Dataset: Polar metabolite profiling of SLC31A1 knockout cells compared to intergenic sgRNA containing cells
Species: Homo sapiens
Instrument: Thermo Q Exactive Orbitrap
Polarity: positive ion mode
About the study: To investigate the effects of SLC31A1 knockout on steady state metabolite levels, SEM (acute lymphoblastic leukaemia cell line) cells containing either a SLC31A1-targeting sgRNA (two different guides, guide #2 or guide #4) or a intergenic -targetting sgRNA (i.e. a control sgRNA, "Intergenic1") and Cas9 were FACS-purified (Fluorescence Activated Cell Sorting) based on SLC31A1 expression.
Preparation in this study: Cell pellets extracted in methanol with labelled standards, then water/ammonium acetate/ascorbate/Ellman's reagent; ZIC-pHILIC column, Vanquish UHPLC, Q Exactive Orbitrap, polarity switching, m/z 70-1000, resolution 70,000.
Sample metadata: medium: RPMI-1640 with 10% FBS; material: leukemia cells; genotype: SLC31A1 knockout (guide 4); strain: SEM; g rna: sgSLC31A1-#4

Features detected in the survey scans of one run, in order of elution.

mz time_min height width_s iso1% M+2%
163.086 2.93 3.1e5 26 - -
236.055 2.93 3.0e5 30 - -
122.060 2.93 3.0e5 17 - -
399.170 2.93 2.7e5 44 - -
109.076 2.94 2.2e6 22 11 -
155.029 2.94 1.4e6 5 - -
178.071 2.94 5.5e5 11 - -
158.117 2.94 4.8e5 15 - -
204.050 2.94 4.4e5 14 - -
254.102 2.94 3.8e5 50 - -
243.050 2.94 3.7e5 14 - -
161.044 2.94 3.6e5 16 - -
183.096 2.94 2.8e5 13 - -
293.113 2.94 2.2e5 20 - -
210.076 2.96 1.4e6 22 - -
134.081 2.96 1.0e6 13 - -
190.107 2.96 9.3e5 91 - -
110.060 2.96 8.5e5 13 - -
84.044 2.96 7.6e5 14 - -
163.067 2.96 7.5e5 9 - -
168.077 2.96 7.1e5 10 - -
184.097 2.96 5.9e5 17 - -
100.076 2.96 5.9e5 31 - -
234.037 2.96 4.4e5 14 - -
297.161 2.96 4.3e5 6 - -
229.082 2.96 3.9e5 24 - -
259.081 2.96 3.8e5 28 - -
172.097 2.96 3.4e5 56 - -
160.087 2.96 3.2e5 9 - -
147.055 2.96 2.7e5 17 - -
78.034 2.96 2.2e5 11 - -
86.096 2.96 2.2e5 21 - -
233.059 2.98 2.3e6 10 9 -
349.110 2.98 1.6e6 18 13 -
230.102 2.98 1.1e6 29 - -
119.060 2.98 8.7e5 14 - -
166.050 2.98 7.8e5 43 - -
135.055 2.98 6.7e5 18 - -
139.050 2.98 5.4e5 28 - -
224.092 2.98 5.4e5 23 - -
244.042 2.98 3.7e5 9 - -
309.108 2.98 3.3e5 38 - -
400.243 2.98 3.1e5 98 - -
160.097 2.98 3.0e5 22 - -
761.990 2.98 2.7e5 23 - -
244.118 2.98 2.4e5 55 - -
229.034 2.98 2.3e5 9 - -
213.123 2.98 2.3e5 43 - -
172.060 3.00 5.7e5 15 - -
138.068 3.00 4.5e5 13 - -
295.092 3.00 3.5e5 30 - -
338.080 3.00 2.6e5 11 - -
250.071 3.00 2.6e5 46 - -
155.031 3.02 1.4e6 10 - -
208.060 3.02 6.7e5 26 - -
181.097 3.02 5.5e5 25 - -
358.113 3.02 5.0e5 15 - -
235.081 3.02 3.0e5 17 - -
74.096 3.02 2.3e5 88 - -
129.075 3.04 1.3e6 9 - -
237.087 3.04 1.1e6 26 19 -
272.076 3.04 1.1e6 17 - -
212.102 3.04 9.3e5 29 - -
165.066 3.04 8.8e5 33 - -
141.102 3.04 8.5e5 12 - -
195.076 3.04 8.4e5 47 - -
124.039 3.04 7.8e5 21 - -
254.065 3.04 7.3e5 28 - -
124.059 3.04 6.9e5 20 - -
196.108 3.04 5.4e5 28 - -
220.081 3.04 5.0e5 13 - -
192.069 3.04 4.3e5 11 - -
269.076 3.04 3.1e5 15 - -
180.077 3.04 2.8e5 32 - -
145.049 3.04 2.7e5 12 - -
326.086 3.04 2.3e5 33 - -
361.015 3.04 2.2e5 8 - -
90.055 3.06 2.3e6 12 - -
227.055 3.06 7.2e5 15 - -
194.045 3.06 6.6e5 35 - -
197.044 3.06 5.8e5 16 - -
321.106 3.06 4.5e5 13 - -
382.997 3.06 2.9e5 15 - -
261.060 3.06 2.8e5 26 - -
257.065 3.06 2.6e5 29 - -
240.050 3.06 2.2e5 10 - -
255.097 3.08 2.1e6 18 13 -
112.039 3.08 1.8e6 10 - -
155.089 3.08 1.5e6 16 - -
352.059 3.08 4.4e5 31 - -
167.093 3.08 3.2e5 14 - -
259.092 3.08 2.2e5 34 - -
187.108 3.10 2.2e6 12 9 -
246.170 3.10 1.6e6 16 15 -
299.123 3.10 1.6e6 17 16 -
140.082 3.10 1.2e6 13 - -
267.097 3.10 1.1e6 43 16 -
98.071 3.10 7.9e5 9 - -
259.045 3.10 5.2e5 13 - -
122.071 3.10 3.1e5 38 - -
281.026 3.10 2.9e5 12 - -
306.118 3.10 2.7e5 20 - -
260.076 3.10 2.6e5 22 - -
199.108 3.12 2.3e6 29 11 -
102.055 3.12 1.4e6 60 - -
146.980 3.12 1.4e6 17 - -
270.097 3.12 8.3e5 26 - -
97.040 3.12 6.6e5 9 - -
343.005 3.12 4.9e5 13 - -
396.085 3.12 3.7e5 14 - -
162.055 3.12 3.2e5 13 - -
179.104 3.12 2.8e5 13 - -
239.102 3.14 2.3e6 15 13 -
97.076 3.14 1.5e6 12 - -
188.092 3.14 1.0e6 20 - -
164.082 3.14 7.3e5 10 - -
270.315 3.14 6.8e5 51 - -
181.050 3.14 6.1e5 14 - -
355.063 3.14 5.4e5 15 - -
240.098 3.14 3.5e5 16 - -
252.050 3.14 2.3e5 13 - -
314.086 3.16 7.2e5 20 - -
246.097 3.16 6.6e5 25 - -
248.134 3.16 3.9e5 15 - -
164.070 3.16 3.7e5 24 - -
173.044 3.16 3.1e5 21 - -
238.107 3.16 2.9e5 13 - -
214.107 3.16 2.6e5 54 - -
254.113 3.16 2.3e5 39 - -
344.097 3.17 1.1e6 15 - -
252.086 3.17 7.1e5 25 - -
170.117 3.17 6.9e5 17 - -
132.066 3.17 4.7e5 14 - -
286.092 3.17 4.2e5 32 - -
136.076 3.17 3.0e5 22 - -
330.118 3.17 2.3e5 41 - -
180.065 3.19 2.3e6 36 10 -
297.108 3.19 6.0e5 20 - -
136.087 3.19 5.2e5 18 - -
194.092 3.19 3.9e5 28 - -
148.097 3.19 3.6e5 13 - -
179.093 3.19 2.3e5 10 - -
200.055 3.21 2.1e6 14 9 -
248.113 3.21 6.9e5 18 - -
202.107 3.21 5.6e5 17 - -
177.077 3.21 4.1e5 13 - -
239.175 3.21 4.1e5 21 - -
189.076 3.21 3.8e5 16 - -
142.123 3.21 2.3e5 21 - -
250.093 3.21 2.3e5 17 - -
255.170 3.21 2.2e5 18 - -
224.055 3.23 8.8e5 17 - -
154.050 3.23 8.1e5 25 - -
172.054 3.23 3.7e5 10 - -
417.195 3.23 3.1e5 15 - -
385.168 3.23 2.5e5 26 - -
264.107 3.23 2.5e5 38 - -
529.234 3.23 2.4e5 16 - -
157.170 3.25 7.6e5 38 - -
211.108 3.25 5.4e5 23 - -
184.108 3.25 3.9e5 21 - -
210.040 3.25 3.9e5 12 - -
114.068 3.25 3.6e5 12 - -
128.071 3.27 9.4e5 15 - -
108.044 3.27 8.9e5 12 - -
218.102 3.27 4.7e5 38 - -
271.129 3.27 3.6e5 33 - -
313.103 3.27 3.0e5 20 - -
280.081 3.27 2.7e5 61 - -
158.081 3.29 1.6e6 22 11 -
152.071 3.29 1.3e6 15 - -
242.066 3.29 1.1e6 20 - -
166.097 3.29 6.0e5 26 - -
271.092 3.29 3.9e5 22 - -
693.991 3.29 3.5e5 17 - -
80.049 3.29 2.8e5 20 - -
327.118 3.29 2.5e5 39 - -
498.879 3.31 1.3e6 23 19 23
142.620 3.31 4.0e5 21 - -
137.035 3.31 3.0e5 14 - -
152.034 3.31 2.9e5 52 - -
155.034 3.31 2.9e5 23 - -
482.905 3.33 2.0e6 42 18 -
185.024 3.33 8.9e5 9 - -
215.055 3.33 5.2e5 14 - -
253.118 3.33 4.3e5 23 - -
199.079 3.33 3.5e5 32 - -
247.081 3.33 2.9e5 21 - -
316.102 3.33 2.8e5 48 - -
221.103 3.33 2.4e5 28 - -
145.061 3.33 2.3e5 10 - -
301.136 3.33 2.3e5 26 - -
161.071 3.33 2.2e5 9 - -
142.050 3.35 1.2e6 14 - -
241.118 3.35 4.4e5 36 - -
241.154 3.35 4.0e5 96 - -
206.102 3.35 3.3e5 20 - -
355.144 3.35 3.1e5 11 - -
119.090 3.35 2.7e5 92 - -
457.201 3.35 2.3e5 21 - -
235.108 3.35 2.2e5 51 - -
120.068 3.37 8.4e5 3 - -
185.045 3.37 7.2e5 14 - -
942.818 3.37 3.3e5 15 - -
223.071 3.37 2.9e5 38 - -
216.106 3.37 2.5e5 37 - -
284.076 3.37 2.3e5 31 - -
128.042 3.39 6.3e5 14 - -
199.060 3.39 5.7e5 24 - -
167.034 3.39 5.3e5 16 - -
204.123 3.39 5.0e5 24 - -
198.087 3.39 4.8e5 30 - -
108.068 3.39 3.6e5 10 - -
631.028 3.39 2.7e5 18 - -
224.103 3.39 2.6e5 23 - -
215.074 3.39 2.4e5 23 - -
126.066 3.41 4.2e5 15 - -
680.478 3.41 2.4e5 30 - -
208.108 3.42 1.6e6 14 - -
230.066 3.42 8.0e5 33 - -
98.071 3.42 5.6e5 11 - -
272.060 3.42 5.3e5 8 - -
112.087 3.42 3.2e5 8 - -
326.125 3.42 3.2e5 10 - -
154.097 3.42 2.5e5 21 - -
327.047 3.42 2.2e5 10 - -
255.034 3.42 2.2e5 6 - -
170.045 3.44 2.2e6 17 - -
119.060 3.44 1.4e6 16 - -
263.069 3.44 9.7e5 15 - -
190.071 3.44 6.8e5 15 - -
185.065 3.44 5.9e5 18 - -
135.055 3.44 4.6e5 18 - -
138.079 3.44 4.4e5 16 - -
193.061 3.44 4.4e5 25 - -
324.108 3.44 2.3e5 7 - -
342.134 3.46 1.5e6 11 - -
238.071 3.46 9.1e5 18 - -
109.076 3.46 7.5e5 15 - -
185.108 3.46 5.3e5 13 - -
148.060 3.46 4.3e5 13 - -
175.054 3.46 3.1e5 16 - -
211.140 3.46 2.7e5 28 - -
223.119 3.46 2.3e5 8 - -
130.050 3.48 5.1e5 17 - -
288.069 3.48 4.5e5 17 - -
175.067 3.48 2.6e5 13 - -
289.065 3.50 1.5e6 16 - -
377.162 3.50 1.3e6 11 20 -
376.165 3.50 3.0e5 13 - -
158.117 3.50 2.4e5 28 - -
211.088 3.52 1.2e6 17 - -
127.050 3.52 1.1e6 5 - -
192.081 3.52 1.1e6 10 - -
168.079 3.52 7.2e5 10 - -
217.118 3.52 6.5e5 16 - -
218.066 3.52 4.1e5 26 - -
367.043 3.52 3.2e5 13 - -
154.074 3.54 8.5e5 15 - -
203.081 3.54 6.3e5 16 - -
122.060 3.54 2.3e5 34 - -
289.103 3.54 2.3e5 13 - -
114.068 3.56 2.0e6 5 11 -
113.076 3.56 2.0e6 10 - -
185.157 3.56 1.5e6 23 - -
169.061 3.56 6.6e5 26 - -
167.075 3.56 4.6e5 10 - -
484.901 3.56 4.3e5 26 - -
191.048 3.56 3.1e5 11 - -
278.145 3.56 2.7e5 28 - -
185.024 3.58 1.8e6 14 - -
113.066 3.58 1.2e6 11 - -
132.065 3.58 8.5e5 10 - -
271.109 3.58 3.8e5 9 - -
210.092 3.58 2.9e5 15 - -
134.060 3.58 2.6e5 15 - -
113.102 3.60 1.2e6 15 - -
113.038 3.60 1.1e6 7 - -
185.078 3.60 1.0e6 16 - -
109.040 3.60 6.2e5 7 - -
196.108 3.60 5.3e5 16 - -
113.062 3.60 3.4e5 10 - -
185.111 3.60 3.3e5 25 - -
139.067 3.60 2.7e5 10 - -
127.050 3.62 1.7e6 22 - -
305.141 3.62 4.2e5 10 - -
136.063 3.62 3.2e5 23 - -
128.084 3.62 2.9e5 14 - -
152.082 3.62 2.4e5 38 - -
114.077 3.63 5.3e5 7 - -
662.020 3.63 3.9e5 24 - -
381.020 3.63 3.2e5 16 - -
85.076 3.63 2.4e5 10 - -
910.848 3.65 8.5e5 25 - -
599.057 3.65 7.1e5 29 - -
480.948 3.65 5.4e5 30 - -
442.912 3.65 4.0e5 37 - -
881.874 3.65 3.5e5 21 - -
82.052 3.65 3.4e5 19 - -
157.078 3.65 3.0e5 8 - -
127.089 3.65 2.6e5 16 - -
86.060 3.67 8.7e5 22 - -
136.087 3.67 5.3e5 8 - -
912.844 3.67 4.3e5 18 - -
382.070 3.67 3.9e5 34 - -
156.077 3.67 3.7e5 16 - -
113.059 3.67 3.2e5 14 - -
113.081 3.67 2.6e5 11 - -
301.091 3.69 2.9e5 25 - -
214.107 3.69 2.2e5 19 - -
157.061 3.71 8.3e5 13 - -
260.113 3.71 4.3e5 44 - -
911.849 3.71 3.8e5 18 - -
254.102 3.71 2.2e5 41 - -
111.055 3.73 1.9e6 11 - -
879.878 3.73 1.1e6 23 - -
311.033 3.73 5.0e5 33 - -
346.070 3.73 3.8e5 28 - -
312.107 3.73 2.3e5 94 - -
905.893 3.75 1.0e6 25 - -
114.055 3.75 8.2e5 19 - -
327.135 3.75 3.5e5 9 - -
143.075 3.75 2.9e5 6 - -
150.055 3.77 1.5e6 18 10 -
150.112 3.77 1.0e6 16 - -
122.071 3.77 8.9e5 11 - -
907.890 3.77 3.7e5 26 43 -
100.052 3.77 3.6e5 10 - -
385.168 3.77 3.3e5 21 - -
121.040 3.77 3.0e5 23 - -
896.846 3.77 2.2e5 17 - -
880.873 3.79 1.0e6 23 - -
147.055 3.79 8.0e5 11 - -
248.076 3.79 5.0e5 18 - -
242.113 3.79 4.9e5 21 - -
129.066 3.79 3.9e5 20 - -
157.069 3.79 3.8e5 14 - -
117.055 3.79 3.7e5 9 - -
481.941 3.79 3.4e5 26 - -
293.088 3.79 3.0e5 25 - -
96.068 3.79 2.5e5 7 - -
283.081 3.79 2.4e5 30 - -
468.903 3.81 7.9e5 28 - -
449.980 3.81 4.4e5 18 - -
215.066 3.83 8.4e5 14 - -
107.060 3.83 4.8e5 20 - -
144.079 3.83 4.6e5 9 - -
894.849 3.83 4.3e5 21 45 -
445.734 3.83 4.1e5 44 - -
548.009 3.83 3.3e5 33 - -
374.108 3.83 2.8e5 48 - -
171.018 3.83 2.7e5 14 - -
156.048 3.83 2.2e5 11 - -
176.082 3.84 8.3e5 13 - -
139.039 3.84 7.1e5 13 - -
171.070 3.84 7.0e5 8 - -
237.048 3.84 4.9e5 13 - -
906.894 3.84 3.8e5 26 - -
212.103 3.84 3.7e5 16 - -
122.047 3.84 2.6e5 10 - -
140.058 3.84 2.5e5 17 - -
197.056 3.86 2.0e6 14 14 -
446.010 3.86 1.7e6 45 - -
354.075 3.86 7.6e5 24 - -
135.055 3.86 7.0e5 29 - -
171.084 3.86 5.9e5 10 - -
200.103 3.86 5.6e5 14 - -
140.107 3.86 5.5e5 24 - -
331.147 3.86 4.4e5 15 - -
134.081 3.86 4.1e5 16 - -
223.071 3.86 2.9e5 18 - -
171.016 3.86 2.7e5 16 - -
385.048 3.86 2.6e5 22 - -
217.082 3.88 2.1e6 14 11 -
170.092 3.88 7.5e5 17 - -
194.045 3.88 3.2e5 32 - -
445.717 3.88 2.3e5 9 - -
285.108 3.90 1.7e6 32 15 -
248.113 3.90 1.2e6 22 - -
240.087 3.90 9.5e5 21 21 -
234.133 3.90 7.9e5 32 - -
428.951 3.90 7.3e5 47 - -
187.079 3.90 6.6e5 21 - -
255.097 3.90 6.6e5 34 - -
523.956 3.90 5.4e5 32 - -
232.118 3.90 4.3e5 21 - -
422.977 3.90 3.2e5 22 - -
280.081 3.90 2.6e5 28 - -
365.206 3.90 2.5e5 148 - -
171.136 3.90 2.5e5 22 - -
168.138 3.90 2.4e5 22 - -
445.952 3.92 1.8e6 33 - -
231.097 3.92 1.4e6 22 18 -
412.935 3.92 8.5e5 44 - -
532.014 3.92 7.1e5 33 33 -
111.493 3.92 3.8e5 45 - -
97.102 3.92 2.7e5 22 - -
262.073 3.92 2.3e5 5 - -
400.243 3.92 2.3e5 50 - -
450.973 3.92 2.3e5 21 - -
